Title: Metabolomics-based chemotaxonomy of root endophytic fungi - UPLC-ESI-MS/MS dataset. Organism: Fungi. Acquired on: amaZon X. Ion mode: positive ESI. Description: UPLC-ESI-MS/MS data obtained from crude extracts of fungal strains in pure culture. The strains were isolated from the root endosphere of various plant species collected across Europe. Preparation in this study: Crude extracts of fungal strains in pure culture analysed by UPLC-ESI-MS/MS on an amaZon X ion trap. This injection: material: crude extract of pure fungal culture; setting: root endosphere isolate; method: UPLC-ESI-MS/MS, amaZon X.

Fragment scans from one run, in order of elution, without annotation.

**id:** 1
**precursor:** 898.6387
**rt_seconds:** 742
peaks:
422.159;999
870.642;613
871.627;527
449.152;306
423.133;283
450.189;223
665.452;181
872.648;175
868.630;143
896.708;125
459.168;108
869.642;106
881.496;95
636.465;89
477.151;87
880.572;83
663.385;82
879.427;78
852.663;75
664.416;65
424.148;64
854.657;61
//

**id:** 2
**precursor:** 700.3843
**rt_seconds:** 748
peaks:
480.203;999
481.210;368
452.192;325
453.217;116
482.202;81
478.095;80
684.314;76
682.310;69
680.309;47
681.311;46
476.092;45
//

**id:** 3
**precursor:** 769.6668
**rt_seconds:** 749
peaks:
751.311;999
552.053;988
752.393;982
750.446;922
733.290;619
377.176;466
687.366;437
564.201;409
711.370;392
494.187;380
735.400;372
753.586;368
733.551;351
751.428;330
734.428;323
686.293;313
710.278;282
709.261;270
551.130;262
517.130;231
738.431;225
734.234;215
//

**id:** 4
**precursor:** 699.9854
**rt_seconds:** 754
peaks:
480.196;999
481.186;392
682.561;227
452.187;189
683.344;111
478.049;103
482.136;73
664.614;64
672.412;59
680.329;59
448.090;41
//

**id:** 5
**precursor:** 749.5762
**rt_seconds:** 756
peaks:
731.382;999
732.347;603
671.377;152
730.438;118
653.342;87
689.369;86
466.136;81
619.307;81
618.349;73
514.325;70
525.152;69
688.412;64
672.341;58
690.389;51
601.233;45
713.283;45
465.095;43
467.157;41
//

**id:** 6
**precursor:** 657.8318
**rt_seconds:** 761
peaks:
639.551;999
640.500;326
381.162;319
621.468;299
300.125;138
622.476;126
339.158;97
603.458;87
382.073;73
399.068;70
265.096;70
604.549;58
294.130;46
591.430;42
641.472;41
//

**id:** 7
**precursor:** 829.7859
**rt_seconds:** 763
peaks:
260.057;999
472.114;683
474.093;522
473.125;203
475.141;201
812.456;159
810.367;156
261.179;153
450.173;97
746.363;96
811.337;89
573.333;88
490.138;75
770.497;71
594.296;70
611.197;67
539.093;61
771.517;59
800.330;55
592.245;53
813.132;50
574.155;48
//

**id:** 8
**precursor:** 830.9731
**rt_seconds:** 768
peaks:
474.152;999
472.208;798
475.148;286
473.195;252
450.151;198
451.175;71
490.133;64
//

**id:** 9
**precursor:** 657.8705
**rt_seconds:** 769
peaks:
639.491;999
640.361;299
638.480;208
313.028;193
613.460;160
352.137;160
611.200;157
449.081;154
603.466;154
621.497;148
641.154;130
579.389;127
579.175;119
264.991;109
391.007;105
329.835;103
377.241;100
656.138;98
612.097;98
300.202;95
383.053;95
641.579;89
//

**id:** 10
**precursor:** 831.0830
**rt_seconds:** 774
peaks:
474.155;999
472.184;789
475.146;278
473.177;242
450.143;220
451.167;95
490.154;75
//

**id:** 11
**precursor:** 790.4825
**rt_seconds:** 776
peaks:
450.123;999
448.167;393
451.116;272
422.154;235
762.387;178
449.166;151
423.159;73
420.169;70
763.399;63
//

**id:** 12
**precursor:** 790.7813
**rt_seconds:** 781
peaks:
450.107;999
451.150;355
762.409;335
763.462;213
449.127;205
448.166;186
422.136;186
772.365;151
743.576;125
730.339;118
773.389;98
423.194;79
731.395;76
771.534;63
366.030;47
764.475;46
//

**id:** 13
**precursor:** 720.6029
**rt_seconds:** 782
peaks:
684.395;999
685.341;490
702.424;273
686.378;105
703.378;102
704.396;51
//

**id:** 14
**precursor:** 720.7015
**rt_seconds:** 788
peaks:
684.338;999
685.379;709
702.371;642
686.437;160
703.413;156
701.478;135
637.296;127
701.216;127
591.174;108
542.210;103
483.131;85
662.471;78
234.044;74
593.005;73
677.023;70
550.991;65
683.304;61
512.001;60
695.357;60
220.204;57
466.105;57
484.090;56
//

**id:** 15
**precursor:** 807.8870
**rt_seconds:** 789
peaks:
422.139;999
449.111;773
450.111;364
423.144;353
543.272;141
542.314;102
789.343;69
774.133;61
748.355;55
790.384;53
791.450;47
561.252;45
788.533;45
778.441;44
747.485;44
572.017;43
775.170;42
779.441;41
//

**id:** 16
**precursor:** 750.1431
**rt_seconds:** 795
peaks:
688.385;999
620.320;697
632.289;626
516.322;492
689.396;481
466.115;294
621.291;267
690.408;259
633.298;255
517.307;148
606.300;142
396.025;135
709.321;85
730.399;65
464.127;58
467.091;56
634.380;49
691.349;44
//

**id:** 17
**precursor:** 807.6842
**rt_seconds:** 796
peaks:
778.410;999
422.160;349
449.102;299
760.350;217
779.453;200
774.173;154
788.335;132
761.431;124
707.287;116
789.394;105
450.020;102
776.320;101
701.372;99
679.339;88
661.280;73
777.323;67
423.137;66
431.117;59
429.116;51
775.408;51
430.095;50
448.157;48
//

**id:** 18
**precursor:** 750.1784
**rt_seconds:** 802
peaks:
516.285;999
732.430;825
709.281;474
733.456;421
688.369;397
730.399;297
689.345;289
517.295;260
632.271;220
710.310;157
620.220;150
498.268;105
731.430;97
633.295;96
748.439;83
618.313;70
715.522;66
621.265;64
506.128;61
688.124;57
704.556;48
579.548;47
//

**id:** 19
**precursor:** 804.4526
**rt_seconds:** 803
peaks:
721.389;999
776.348;683
722.356;407
786.413;327
785.387;290
784.482;278
777.434;277
758.345;191
787.420;191
784.233;185
720.275;185
511.259;172
759.272;165
744.450;150
776.664;106
510.242;105
778.509;105
723.290;105
802.440;105
412.986;99
387.914;98
771.491;98
//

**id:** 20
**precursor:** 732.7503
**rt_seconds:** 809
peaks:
672.369;999
602.294;891
584.274;622
450.143;601
673.392;451
716.394;345
380.105;338
368.068;298
603.275;297
422.138;278
654.390;274
585.241;264
574.278;240
644.420;204
352.051;172
438.121;164
588.292;163
714.366;157
370.074;154
655.393;137
451.110;131
645.386;125
//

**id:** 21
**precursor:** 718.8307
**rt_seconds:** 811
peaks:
616.310;999
700.285;868
428.067;769
617.234;593
702.352;542
429.048;443
495.054;370
512.017;341
699.358;313
701.329;304
509.005;295
493.993;250
219.028;242
682.314;238
481.122;235
633.243;202
424.231;199
514.203;191
468.047;171
466.137;167
618.352;164
423.892;138
//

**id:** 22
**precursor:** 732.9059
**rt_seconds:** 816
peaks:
714.401;999
715.364;472
716.361;160
672.408;45
//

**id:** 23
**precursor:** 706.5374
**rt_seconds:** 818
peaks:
471.077;999
688.367;734
455.057;323
472.092;276
689.406;274
453.116;205
217.996;165
454.078;145
456.049;132
663.346;130
466.098;110
470.736;98
470.146;88
604.320;87
232.991;82
704.361;77
672.357;75
690.224;75
607.233;68
489.140;66
680.377;60
482.098;60
//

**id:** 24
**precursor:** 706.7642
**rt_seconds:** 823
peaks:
688.382;999
689.461;546
471.048;418
490.118;231
472.023;230
607.307;185
690.293;156
663.439;149
218.026;145
455.022;135
671.268;109
603.278;106
329.028;93
625.958;77
453.006;67
687.380;58
489.100;53
232.981;46
604.370;44
487.116;40
//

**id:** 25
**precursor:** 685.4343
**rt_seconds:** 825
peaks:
666.615;999
466.099;843
667.560;454
467.098;269
450.128;171
648.503;114
668.563;111
449.122;102
436.157;89
422.175;80
668.245;55
452.138;53
423.084;40
//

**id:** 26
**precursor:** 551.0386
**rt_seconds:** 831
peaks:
298.274;999
533.348;355
293.954;207
234.072;197
532.179;155
328.151;135
411.115;127
514.241;99
271.991;97
264.115;92
535.338;90
238.115;87
299.239;85
327.834;84
270.115;48
524.459;46
534.270;44
468.083;40
//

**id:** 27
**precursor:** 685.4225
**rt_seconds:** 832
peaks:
466.141;999
666.560;860
467.108;468
667.572;418
450.135;239
668.588;175
449.086;166
648.562;78
683.425;62
654.470;60
435.996;54
451.105;52
437.080;51
422.091;50
641.472;49
640.364;48
219.015;47
384.182;44
465.209;43
656.430;43
640.105;41
668.301;40
//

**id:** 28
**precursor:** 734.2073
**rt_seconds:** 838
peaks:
716.396;999
717.362;435
672.385;101
714.445;93
616.321;49
673.390;48
715.501;41
//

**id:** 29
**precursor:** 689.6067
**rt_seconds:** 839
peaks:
604.300;999
605.316;319
380.083;291
670.410;214
622.616;144
644.363;134
672.467;104
466.051;101
381.041;95
653.215;89
671.148;78
546.178;76
452.046;69
353.977;63
411.929;62
464.017;62
556.272;58
350.069;56
603.290;55
337.084;55
646.398;53
563.171;52
//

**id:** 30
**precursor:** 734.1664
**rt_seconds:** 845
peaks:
716.401;999
672.335;581
717.384;537
673.397;455
616.301;383
714.333;175
687.264;158
617.276;145
715.326;118
674.352;116
447.951;113
653.270;93
449.121;87
655.277;78
615.318;78
714.485;70
686.926;70
281.202;69
654.386;61
688.398;60
368.182;48
690.392;45
//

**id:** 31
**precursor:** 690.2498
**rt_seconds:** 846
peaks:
604.314;999
605.260;428
380.041;364
466.105;173
672.351;115
464.115;101
606.323;87
381.034;82
//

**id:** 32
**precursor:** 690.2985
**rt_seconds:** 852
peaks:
604.300;999
605.261;693
672.374;494
466.071;473
467.034;330
464.115;302
380.014;268
220.035;229
606.301;181
465.120;162
249.776;157
673.289;155
671.374;146
457.032;144
622.475;142
437.140;134
560.335;126
603.235;123
670.270;115
607.395;111
426.171;102
454.144;102
//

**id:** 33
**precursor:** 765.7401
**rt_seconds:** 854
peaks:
260.037;999
719.476;368
261.020;202
720.375;111
684.266;75
483.139;74
747.397;62
749.180;56
720.556;49
477.211;45
721.384;44
546.184;44
//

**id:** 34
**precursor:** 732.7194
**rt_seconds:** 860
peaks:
672.396;999
673.379;535
616.301;510
617.284;226
674.378;162
448.068;139
392.063;49
618.299;48
604.241;46
449.068;42
//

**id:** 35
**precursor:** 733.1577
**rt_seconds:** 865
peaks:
672.387;999
616.322;606
673.349;440
617.292;304
674.377;285
604.313;253
653.314;90
448.089;90
501.200;78
450.098;71
519.187;60
654.355;49
449.118;46
590.245;42
605.320;41
//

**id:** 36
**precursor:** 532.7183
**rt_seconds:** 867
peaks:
514.267;999
292.087;366
515.260;338
310.156;193
265.141;192
338.061;187
486.250;100
205.023;100
293.070;97
516.266;73
177.084;71
187.116;68
243.006;68
311.177;64
263.136;62
504.354;55
487.255;51
328.158;50
225.013;43
//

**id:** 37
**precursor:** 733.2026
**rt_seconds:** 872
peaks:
672.347;999
616.268;575
673.325;503
617.302;341
424.096;231
674.415;196
604.318;148
653.257;99
618.265;98
501.236;75
448.014;66
715.346;58
615.414;57
605.253;48
603.217;47
425.144;47
450.119;45
519.086;43
//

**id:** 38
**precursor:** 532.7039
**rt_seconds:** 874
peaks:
514.268;999
292.115;448
486.361;428
515.208;364
205.003;268
265.074;191
504.372;167
516.184;152
328.181;129
515.357;122
307.022;115
244.950;112
338.063;107
516.344;104
397.053;103
161.022;100
310.897;100
280.178;97
176.990;85
293.157;81
263.076;62
470.303;57
//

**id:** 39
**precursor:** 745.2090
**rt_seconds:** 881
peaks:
663.377;999
664.367;312
675.434;147
607.249;110
665.362;91
676.328;86
//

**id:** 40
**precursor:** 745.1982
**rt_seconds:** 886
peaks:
663.408;999
664.364;469
607.274;141
665.337;104
608.235;68
//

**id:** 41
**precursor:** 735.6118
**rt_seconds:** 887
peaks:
673.316;999
654.331;999
655.320;293
674.350;273
604.157;226
733.451;221
653.264;208
617.398;196
424.244;184
716.237;181
454.338;146
717.461;145
656.402;145
450.068;125
461.902;118
665.444;117
448.051;103
239.053;102
585.263;90
590.253;78
603.359;76
369.928;75
//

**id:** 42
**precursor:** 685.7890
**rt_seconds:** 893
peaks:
652.400;999
449.044;702
641.148;639
668.341;626
423.065;612
439.093;423
668.623;416
465.050;415
632.397;355
220.052;349
461.107;347
452.209;346
653.388;340
468.209;332
366.119;324
603.303;303
454.090;292
568.241;276
466.191;270
640.180;261
460.144;248
667.210;236
//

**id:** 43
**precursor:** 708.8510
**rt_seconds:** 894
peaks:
663.363;999
664.336;350
607.306;263
608.309;139
665.398;73
609.307;45
//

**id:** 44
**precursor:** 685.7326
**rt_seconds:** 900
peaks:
422.080;999
450.079;849
448.211;663
449.200;621
653.241;415
436.160;403
466.213;398
435.115;371
670.522;297
616.502;273
485.085;249
403.092;244
667.241;229
468.211;228
437.431;226
467.090;219
380.366;216
652.230;215
562.334;215
640.332;202
668.709;192
451.025;189
//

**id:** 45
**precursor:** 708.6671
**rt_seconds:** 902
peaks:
663.388;999
664.381;440
607.284;244
608.245;137
665.314;87
//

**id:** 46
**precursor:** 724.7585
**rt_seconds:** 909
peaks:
678.381;999
680.388;938
460.101;855
679.395;563
681.385;497
461.063;249
416.164;198
475.186;138
490.127;130
488.099;79
507.122;65
445.065;62
682.393;62
691.409;58
634.447;54
545.358;53
492.152;53
707.415;52
491.157;52
476.024;51
462.162;49
696.458;48
//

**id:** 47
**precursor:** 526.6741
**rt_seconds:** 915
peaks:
304.088;999
259.106;242
304.982;197
260.110;150
303.788;135
205.045;119
177.058;79
509.359;63
261.084;50
147.043;46
204.116;41
//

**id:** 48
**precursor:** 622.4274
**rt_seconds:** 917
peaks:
541.260;999
540.267;996
344.178;429
227.835;372
547.116;248
353.116;208
482.115;174
480.147;161
450.428;157
397.053;149
381.210;145
592.397;140
587.480;129
593.208;120
601.708;119
585.131;118
260.115;117
547.306;102
379.990;98
526.304;90
575.395;89
555.333;85
//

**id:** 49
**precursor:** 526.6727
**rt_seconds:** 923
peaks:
509.188;999
205.092;420
305.061;405
303.970;388
255.139;321
187.022;271
508.278;240
258.178;234
259.070;201
260.116;156
230.897;147
283.084;105
231.153;84
277.082;66
//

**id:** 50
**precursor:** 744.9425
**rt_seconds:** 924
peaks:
452.155;999
664.337;648
510.284;626
511.287;502
665.486;304
453.137;302
711.443;297
663.279;258
446.525;256
526.024;231
508.185;225
526.205;194
712.445;179
437.084;168
449.087;163
302.365;162
631.366;147
556.116;144
489.242;139
480.085;139
539.274;133
608.216;130
//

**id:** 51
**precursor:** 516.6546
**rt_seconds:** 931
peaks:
265.169;999
292.117;990
468.362;478
266.113;469
310.090;409
338.065;348
311.077;205
231.929;148
259.987;126
263.116;126
471.178;118
497.210;118
469.263;110
498.260;107
174.053;100
280.959;97
246.928;97
488.432;94
312.050;92
295.241;92
293.991;85
166.147;83
//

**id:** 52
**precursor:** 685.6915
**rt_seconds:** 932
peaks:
466.097;999
452.151;571
450.107;490
467.133;439
436.023;216
422.167;171
468.050;142
437.214;140
451.087;136
385.928;124
492.112;114
476.178;110
640.266;108
623.314;105
436.178;105
375.147;101
246.134;99
638.805;97
448.993;82
656.457;81
206.991;80
546.147;80
//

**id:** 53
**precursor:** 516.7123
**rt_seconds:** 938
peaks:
265.114;999
310.090;915
292.022;481
264.155;362
338.053;280
293.154;224
499.218;203
244.166;192
260.128;165
311.185;153
488.298;127
498.308;120
246.083;118
497.178;114
164.084;110
469.303;97
263.212;97
262.072;94
234.018;91
265.932;80
294.053;76
468.337;76
//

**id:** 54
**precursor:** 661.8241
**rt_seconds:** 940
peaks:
405.042;999
260.026;529
516.357;215
406.030;192
261.066;143
265.095;120
517.278;93
232.063;93
643.413;84
435.023;43
218.133;42
551.142;42
233.049;40
//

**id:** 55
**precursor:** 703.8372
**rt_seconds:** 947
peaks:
569.270;999
418.961;686
570.301;321
419.993;126
685.449;72
643.400;59
671.364;59
683.212;51
622.408;51
263.162;51
258.076;45
686.441;43
//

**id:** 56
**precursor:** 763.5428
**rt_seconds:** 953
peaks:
516.336;999
453.274;869
557.178;824
744.418;819
681.384;700
647.335;690
562.303;652
509.209;580
718.277;470
683.365;375
715.646;349
517.241;311
385.963;302
680.272;288
467.022;286
501.147;255
682.303;197
726.647;175
558.178;171
534.145;151
235.959;149
219.115;121
//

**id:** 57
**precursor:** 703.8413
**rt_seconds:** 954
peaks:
569.302;999
671.378;697
418.927;397
468.068;377
262.951;305
450.089;304
672.445;291
570.231;287
452.086;236
685.309;223
338.141;203
419.949;199
687.476;166
670.459;160
292.959;141
702.283;134
675.303;127
438.053;125
475.147;118
532.147;117
483.115;113
684.457;100
//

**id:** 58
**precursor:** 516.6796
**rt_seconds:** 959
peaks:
265.135;999
292.104;616
310.133;543
338.090;377
266.102;173
293.148;155
264.171;116
311.181;97
247.121;64
488.303;59
339.102;54
//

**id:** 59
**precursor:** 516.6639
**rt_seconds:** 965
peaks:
265.133;999
292.092;914
310.105;638
338.128;383
266.077;286
293.131;176
311.164;162
264.173;151
339.101;150
247.079;144
498.242;131
488.337;65
274.106;63
259.995;56
486.235;41
//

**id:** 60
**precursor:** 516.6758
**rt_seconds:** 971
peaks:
265.164;999
292.118;804
310.124;419
338.118;328
266.123;220
264.061;148
293.170;143
260.074;129
311.174;105
339.076;80
498.167;56
282.199;53
340.129;48
264.194;45
488.268;41
//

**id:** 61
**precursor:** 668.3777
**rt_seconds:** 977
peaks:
587.293;999
588.382;839
586.379;755
642.342;610
443.959;345
636.272;254
347.209;253
621.459;231
586.024;203
416.084;187
652.361;183
666.397;182
554.366;149
564.271;130
640.209;124
201.053;121
620.521;116
281.865;108
623.366;98
219.053;97
648.335;94
501.115;91
//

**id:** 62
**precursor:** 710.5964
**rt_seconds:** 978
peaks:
446.135;999
447.081;207
474.169;128
492.159;62
475.170;57
664.466;51
448.163;48
//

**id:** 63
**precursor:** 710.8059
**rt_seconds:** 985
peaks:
446.093;999
447.133;312
474.082;167
664.291;135
492.203;118
475.111;93
448.189;51
//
